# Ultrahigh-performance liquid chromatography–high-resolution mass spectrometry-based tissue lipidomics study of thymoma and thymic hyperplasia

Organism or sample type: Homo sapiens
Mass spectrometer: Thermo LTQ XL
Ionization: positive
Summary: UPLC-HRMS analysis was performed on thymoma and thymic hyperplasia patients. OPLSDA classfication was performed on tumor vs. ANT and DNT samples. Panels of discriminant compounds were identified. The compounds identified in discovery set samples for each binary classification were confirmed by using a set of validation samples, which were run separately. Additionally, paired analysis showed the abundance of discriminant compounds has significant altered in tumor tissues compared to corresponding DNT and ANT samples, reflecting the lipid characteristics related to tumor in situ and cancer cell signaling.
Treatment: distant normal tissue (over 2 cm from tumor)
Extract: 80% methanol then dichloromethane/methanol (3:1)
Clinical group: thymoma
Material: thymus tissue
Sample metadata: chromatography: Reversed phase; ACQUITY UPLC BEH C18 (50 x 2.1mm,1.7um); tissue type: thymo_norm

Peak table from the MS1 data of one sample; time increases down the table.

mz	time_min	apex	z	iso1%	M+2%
120.065	0.53	1.1e4	-	-	-
127.122	0.53	7.8e3	-	-	-
365.156	0.55	8.1e4	1	10	-
437.233	0.55	7.0e4	-	-	-
409.181	0.55	6.5e4	-	-	-
168.123	0.55	6.3e4	-	-	-
239.149	0.55	5.6e4	-	-	-
166.086	0.55	5.0e4	-	-	-
481.259	0.55	4.4e4	1	23	-
174.938	0.55	4.3e4	-	-	-
316.270	0.55	3.8e4	-	-	-
497.232	0.55	3.7e4	-	-	-
302.280	0.55	2.8e4	-	-	-
199.990	0.55	2.8e4	-	-	-
172.133	0.55	2.5e4	-	-	-
541.258	0.55	2.4e4	-	-	-
283.175	0.55	1.9e4	-	-	-
268.180	0.55	1.9e4	-	-	-
212.149	0.55	1.7e4	-	-	-
569.312	0.55	1.6e4	-	-	-
289.248	0.55	1.6e4	-	-	-
391.288	0.55	1.6e4	-	-	-
585.285	0.55	1.4e4	-	-	-
216.063	0.55	1.3e4	-	-	-
294.938	0.55	1.2e4	-	-	-
541.268	0.55	1.2e4	-	-	-
122.080	0.55	1.2e4	-	-	-
196.154	0.55	1.1e4	-	-	-
327.200	0.55	9.3e3	-	-	-
328.232	0.55	9.2e3	-	-	-
232.190	0.55	8.5e3	-	-	-
386.372	0.55	7.9e3	-	-	-
279.204	0.56	6.1e4	-	-	-
453.207	0.56	5.5e4	-	-	-
217.104	0.56	2.8e4	-	-	-
321.130	0.56	2.2e4	-	-	-
186.148	0.56	2.1e4	-	-	-
234.206	0.56	2.0e4	-	-	-
273.167	0.56	2.0e4	-	-	-
350.289	0.56	1.9e4	-	-	-
439.189	0.56	1.8e4	-	-	-
215.125	0.56	1.6e4	-	-	-
104.103	0.56	1.4e4	-	-	-
541.210	0.56	1.3e4	-	-	-
652.418	0.56	1.3e4	-	-	-
158.117	0.56	1.2e4	-	-	-
157.169	0.56	1.2e4	-	-	-
437.241	0.56	1.2e4	-	-	-
242.176	0.56	1.0e4	-	-	-
342.153	0.56	8.7e3	-	-	-
516.329	0.58	4.3e4	-	-	-
273.254	0.58	3.8e4	-	-	-
285.253	0.58	3.7e4	-	-	-
409.160	0.58	3.2e4	-	-	-
340.156	0.58	2.9e4	-	-	-
378.320	0.58	2.8e4	-	-	-
200.164	0.58	2.5e4	-	-	-
218.205	0.58	2.2e4	-	-	-
256.190	0.58	1.9e4	-	-	-
266.151	0.58	1.9e4	-	-	-
277.104	0.58	1.8e4	-	-	-
258.110	0.58	1.8e4	-	-	-
284.269	0.58	1.6e4	-	-	-
476.262	0.58	1.5e4	-	-	-
266.172	0.58	1.4e4	-	-	-
288.253	0.58	1.3e4	-	-	-
243.207	0.58	1.1e4	-	-	-
284.207	0.58	9.9e3	-	-	-
133.096	0.58	8.9e3	-	-	-
278.232	0.58	8.0e3	-	-	-
239.212	0.59	7.2e4	-	-	-
240.196	0.59	5.8e4	-	-	-
632.412	0.59	4.7e4	1	40	-
196.821	0.59	3.2e4	-	-	-
446.214	0.59	1.7e4	-	-	-
818.421	0.59	1.7e4	-	-	-
242.212	0.59	1.6e4	-	-	-
251.185	0.59	1.5e4	-	-	-
704.468	0.59	1.5e4	-	-	-
474.256	0.59	1.3e4	-	-	-
508.264	0.59	1.2e4	-	-	-
226.180	0.59	1.2e4	-	-	-
510.279	0.59	1.1e4	-	-	-
839.337	0.61	5.4e4	-	-	-
616.417	0.61	4.0e4	-	-	-
818.406	0.61	4.0e4	-	-	-
518.308	0.61	4.0e4	-	-	-
476.312	0.61	1.8e4	-	-	-
260.258	0.61	1.5e4	-	-	-
534.279	0.61	1.4e4	-	-	-
198.715	0.61	1.3e4	-	-	-
433.251	0.62	5.7e4	-	-	-
483.246	0.62	5.6e4	1	28	-
244.227	0.62	3.0e4	-	-	-
733.517	0.62	2.6e4	-	-	-
492.269	0.62	2.1e4	-	-	-
274.306	0.62	2.0e4	-	-	-
428.334	0.62	1.3e4	-	-	-
387.185	0.62	1.2e4	-	-	-
119.083	0.62	1.1e4	-	-	-
304.284	0.62	1.0e4	-	-	-
315.439	0.62	9.1e3	-	-	-
851.394	0.64	7.4e4	1	41	-
384.308	0.64	4.1e4	-	-	-
283.741	0.64	4.1e4	-	-	-
319.311	0.64	3.3e4	-	-	-
108.060	0.64	2.8e4	-	-	-
852.410	0.64	2.6e4	-	-	-
286.143	0.64	2.6e4	-	-	-
536.331	0.64	2.1e4	1	48	-
710.457	0.64	2.0e4	-	-	-
429.341	0.64	1.9e4	-	-	-
794.834	0.64	1.8e4	-	-	-
267.244	0.64	1.4e4	-	-	-
135.077	0.64	1.3e4	-	-	-
196.743	0.64	1.0e4	-	-	-
108.311	0.64	9.8e3	-	-	-
228.219	0.64	7.9e3	-	-	-
524.481	0.64	7.4e3	-	-	-
196.823	0.65	5.2e4	-	-	-
275.284	0.65	4.9e4	-	-	-
460.250	0.65	3.6e4	-	-	-
460.256	0.65	3.4e4	1	35	-
198.710	0.65	3.0e4	-	-	-
273.493	0.65	2.9e4	-	-	-
555.523	0.65	2.9e4	1	41	-
192.138	0.65	2.1e4	-	-	-
198.712	0.65	1.8e4	-	-	-
486.282	0.65	1.5e4	-	-	-
494.284	0.65	1.5e4	-	-	-
450.377	0.65	1.5e4	-	-	-
274.710	0.65	1.4e4	-	-	-
534.316	0.65	1.3e4	-	-	-
241.506	0.65	1.1e4	-	-	-
544.302	0.65	8.9e3	-	-	-
230.253	0.65	8.0e3	-	-	-
432.209	0.67	6.9e4	-	-	-
275.282	0.67	3.8e4	-	-	-
460.236	0.67	2.4e4	-	-	-
453.176	0.67	2.3e4	-	-	-
432.184	0.67	1.6e4	-	-	-
460.303	0.67	1.6e4	-	-	-
460.241	0.67	1.5e4	-	-	-
281.080	0.67	1.5e4	-	-	-
198.703	0.67	1.3e4	-	-	-
256.227	0.67	1.0e4	-	-	-
115.068	0.67	1.0e4	-	-	-
272.960	0.67	7.8e3	-	-	-
318.310	0.68	7.9e4	-	-	-
274.308	0.68	3.9e4	-	-	-
274.239	0.68	3.7e4	-	-	-
244.263	0.68	3.3e4	-	-	-
198.707	0.68	2.8e4	-	-	-
274.229	0.68	2.8e4	-	-	-
274.215	0.68	2.5e4	-	-	-
415.197	0.68	2.2e4	-	-	-
256.251	0.68	1.9e4	-	-	-
794.821	0.68	1.8e4	-	-	-
460.295	0.68	1.7e4	-	-	-
488.262	0.68	1.4e4	-	-	-
966.030	0.68	1.3e4	-	-	-
318.342	0.68	1.2e4	-	-	-
198.701	0.68	9.9e3	-	-	-
312.159	0.68	9.7e3	-	-	-
214.253	0.68	9.3e3	-	-	-
198.696	0.68	9.0e3	-	-	-
196.903	0.68	9.0e3	-	-	-
316.284	0.70	5.2e4	1	21	-
350.304	0.70	3.6e4	-	-	-
304.299	0.70	1.9e4	-	-	-
461.285	0.70	1.5e4	-	-	-
256.247	0.70	1.4e4	-	-	-
241.511	0.70	8.5e3	-	-	-
242.238	0.70	7.3e3	-	-	-
141.113	0.70	5.3e3	-	-	-
288.289	0.71	6.1e4	-	-	-
145.169	0.71	3.9e4	-	-	-
518.284	0.71	3.5e4	-	-	-
686.459	0.71	2.7e4	1	36	-
494.381	0.71	2.0e4	-	-	-
474.282	0.71	1.9e4	-	-	-
294.242	0.71	1.9e4	-	-	-
343.294	0.71	1.6e4	-	-	-
460.290	0.71	1.6e4	-	-	-
439.189	0.71	1.6e4	-	-	-
388.340	0.71	1.4e4	-	-	-
111.091	0.71	9.9e3	-	-	-
516.268	0.71	9.8e3	-	-	-
151.061	0.71	7.8e3	-	-	-
302.294	0.73	5.6e4	1	33	-
322.237	0.73	4.4e4	-	-	-
434.381	0.73	4.1e4	1	30	-
386.324	0.73	3.3e4	-	-	-
760.531	0.73	2.2e4	1	58	-
286.201	0.73	1.7e4	-	-	-
560.331	0.73	1.2e4	-	-	-
151.035	0.73	1.1e4	-	-	-
631.160	0.73	8.1e3	-	-	-
200.164	0.73	5.6e3	-	-	-
716.506	0.74	8.1e4	1	40	9
614.178	0.74	3.1e4	-	-	-
170.066	0.74	2.9e4	-	-	-
676.231	0.74	2.2e4	1	41	54
220.112	0.74	2.1e4	-	-	-
303.315	0.74	1.9e4	-	-	-
706.205	0.74	1.7e4	-	-	-
752.509	0.74	1.2e4	-	-	-
319.273	0.74	8.9e3	-	-	-
414.375	0.74	7.9e3	-	-	-
189.097	0.74	5.6e3	-	-	-
632.168	0.76	1.9e4	-	-	-
206.096	0.76	1.7e4	-	-	-
280.248	0.76	1.5e4	-	-	-
272.294	0.76	1.0e4	-	-	-
103.122	0.76	9.7e3	-	-	-
708.488	0.76	9.3e3	-	-	-
543.325	0.76	6.8e3	-	-	-
117.138	0.77	4.1e4	-	-	-
678.210	0.77	3.6e4	1	44	-
664.158	0.77	3.3e4	1	43	-
196.826	0.77	2.5e4	-	-	-
672.479	0.77	1.9e4	-	-	-
646.147	0.77	1.8e4	1	37	-
636.165	0.77	1.1e4	-	-	-
620.434	0.77	8.3e3	-	-	-
284.277	0.77	7.3e3	-	-	-
681.161	0.77	7.2e3	-	-	-
282.278	0.77	6.9e3	-	-	-
692.153	0.77	5.8e3	-	-	-
341.316	0.79	7.8e4	1	16	-
314.341	0.79	7.3e4	1	13	-
518.322	0.79	5.2e4	1	19	-
411.357	0.79	3.7e4	-	-	-
522.412	0.79	3.4e4	1	30	-
302.290	0.79	2.9e4	-	-	-
280.263	0.79	2.1e4	-	-	-
522.280	0.79	2.0e4	-	-	-
328.356	0.79	1.4e4	-	-	-
344.315	0.79	1.3e4	-	-	-
638.328	0.79	9.0e3	-	-	-
635.155	0.79	8.5e3	-	-	-
576.409	0.79	7.8e3	-	-	-
151.096	0.79	7.1e3	-	-	-
270.242	0.79	5.6e3	-	-	-
468.307	0.80	8.2e4	1	15	-
316.321	0.80	6.1e4	1	18	-
389.111	0.80	4.6e4	-	-	-
418.221	0.80	4.2e4	-	-	-
332.294	0.80	3.5e4	1	21	-
446.252	0.80	3.1e4	-	-	-
343.331	0.80	2.4e4	-	-	-
360.346	0.80	2.3e4	-	-	-
398.361	0.80	2.2e4	-	-	-
395.362	0.80	2.2e4	-	-	-
324.216	0.80	1.8e4	-	-	-
417.403	0.80	1.7e4	-	-	-
358.330	0.80	1.3e4	-	-	-
799.324	0.80	1.2e4	-	-	-
348.289	0.80	1.2e4	-	-	-
416.266	0.80	7.4e3	-	-	-
230.175	0.80	6.2e3	-	-	-
311.013	0.80	5.8e3	-	-	-
372.346	0.82	7.8e4	1	13	23
568.337	0.82	7.1e4	1	25	-
354.336	0.82	5.8e4	-	-	-
413.372	0.82	3.4e4	-	-	-
196.820	0.82	2.0e4	-	-	-
406.137	0.82	2.0e4	-	-	-
284.295	0.82	1.7e4	-	-	-
371.362	0.82	1.1e4	-	-	-
722.501	0.82	1.1e4	-	-	-
392.312	0.82	1.1e4	-	-	-
322.273	0.82	8.6e3	-	-	-
390.296	0.82	8.5e3	-	-	-
484.323	0.82	8.3e3	-	-	-
352.305	0.82	6.2e3	-	-	-
566.319	0.82	6.0e3	-	-	-
298.274	0.83	5.3e4	1	12	-
137.045	0.83	3.7e4	-	-	-
1045.620	0.83	3.0e4	1	51	-
524.272	0.83	2.6e4	-	-	-
1027.576	0.83	2.4e4	1	62	-
462.413	0.83	2.1e4	-	-	-
424.304	0.83	1.6e4	-	-	-
634.450	0.83	1.4e4	-	-	-
308.294	0.83	1.2e4	-	-	-
396.272	0.83	1.0e4	-	-	-
678.476	0.83	1.0e4	-	-	-
466.312	0.83	7.8e3	-	-	-
369.347	0.83	6.6e3	-	-	-
408.285	0.83	5.3e3	-	-	-
452.276	0.85	7.4e4	1	18	-
570.353	0.85	6.6e4	1	30	-
379.247	0.85	4.2e4	1	18	-
342.372	0.85	3.3e4	-	-	-
542.320	0.85	2.9e4	-	-	-
590.424	0.85	1.9e4	-	-	-
546.397	0.85	1.7e4	-	-	-
390.320	0.85	1.5e4	-	-	-
503.274	0.85	1.3e4	-	-	-
125.575	0.85	1.3e4	-	-	-
308.279	0.85	1.2e4	-	-	-
572.254	0.85	1.1e4	-	-	-
361.273	0.85	7.7e3	-	-	-
205.086	0.85	6.2e3	-	-	-
1039.667	0.86	3.6e4	1	73	-
1047.635	0.86	2.1e4	-	-	-
1029.590	0.86	1.7e4	-	-	-
337.273	0.86	1.4e4	-	-	-
558.292	0.86	1.4e4	-	-	-
482.322	0.86	1.4e4	-	-	-
1001.559	0.86	8.5e3	-	-	-
1006.595	0.88	2.9e4	-	-	-
130.086	0.88	2.4e4	-	-	-
479.307	0.88	2.3e4	-	-	-
119.574	0.88	1.9e4	-	-	-
732.542	0.88	1.8e4	-	-	-
594.470	0.88	1.4e4	-	-	-
566.438	0.88	1.3e4	-	-	-
458.347	0.88	1.1e4	-	-	-
484.282	0.88	9.1e3	-	-	-
315.439	0.88	6.4e3	-	-	-
1028.619	0.89	3.5e4	1	73	-
688.517	0.89	2.6e4	-	-	-
198.709	0.89	1.9e4	-	-	-
859.645	0.89	1.4e4	-	-	-
1024.638	0.89	9.3e3	-	-	-
840.632	0.91	5.8e4	1	56	-
503.328	0.91	5.4e4	-	-	-
770.589	0.91	4.2e4	1	53	-
524.296	0.91	3.7e4	1	33	-
644.491	0.91	3.1e4	1	27	-
125.579	0.91	2.3e4	-	-	-
588.387	0.91	1.8e4	-	-	-
414.320	0.91	1.7e4	-	-	-
548.253	0.91	1.6e4	-	-	-
916.518	0.91	1.5e4	-	-	-
543.339	0.91	1.1e4	-	-	-
370.294	0.91	1.1e4	-	-	-
884.659	0.91	1.1e4	-	-	-
198.716	0.91	1.1e4	-	-	-
320.258	0.91	1.0e4	-	-	-
125.831	0.91	7.8e3	-	-	-
714.527	0.91	5.9e3	-	-	-
556.439	0.92	5.8e4	1	34	-
505.321	0.92	4.5e4	-	-	-
553.324	0.92	4.0e4	1	45	-
981.591	0.92	3.9e4	1	47	-
600.465	0.92	3.8e4	1	32	-
973.622	0.92	3.2e4	1	40	-
198.712	0.92	2.1e4	-	-	-
516.330	0.92	2.0e4	1	50	-
758.553	0.92	1.9e4	1	61	-
796.604	0.92	1.8e4	-	-	-
786.585	0.92	1.7e4	1	48	-
794.832	0.92	1.6e4	-	-	-
479.278	0.92	1.6e4	-	-	-
558.339	0.92	1.6e4	-	-	-
132.588	0.92	1.1e4	-	-	-
242.284	0.92	1.1e4	-	-	-
480.154	0.92	1.1e4	-	-	-
702.533	0.92	1.0e4	-	-	-
196.741	0.92	9.1e3	-	-	-
1031.605	0.92	6.5e3	-	-	-
1142.251	0.92	5.9e3	-	-	-
836.600	0.94	7.6e4	1	63	-
512.413	0.94	6.5e4	1	21	-
353.352	0.94	5.9e4	-	-	-
312.325	0.94	4.9e4	-	-	-
860.597	0.94	4.2e4	1	53	-
820.606	0.94	4.1e4	1	50	-
526.408	0.94	1.9e4	-	-	-
658.506	0.94	1.7e4	1	52	-
429.340	0.94	1.6e4	-	-	-
556.360	0.94	1.0e4	-	-	-
875.560	0.94	9.2e3	-	-	-
654.330	0.94	9.0e3	-	-	-
573.385	0.94	8.6e3	-	-	-
315.434	0.94	7.0e3	-	-	-
784.569	0.95	7.4e4	1	34	-
572.368	0.95	4.6e4	1	38	-
344.315	0.95	3.7e4	-	-	-
858.582	0.95	3.2e4	1	41	-
999.631	0.95	2.4e4	1	52	-
344.351	0.95	1.5e4	-	-	-
522.322	0.95	8.6e3	-	-	-
368.387	0.95	6.9e3	-	-	-
416.213	0.95	5.1e3	-	-	-
424.362	0.97	8.0e4	1	15	-
810.584	0.97	6.0e4	1	45	-
957.592	0.97	3.0e4	1	59	-
614.480	0.97	2.9e4	-	-	-
450.317	0.97	1.9e4	-	-	-
198.714	0.97	1.6e4	-	-	-
390.275	0.97	1.5e4	-	-	-
1025.650	0.97	1.3e4	1	59	-
278.248	0.97	1.3e4	-	-	-
1007.598	0.97	1.2e4	1	83	-
1017.685	0.97	1.1e4	-	-	-
794.844	0.97	9.8e3	-	-	-
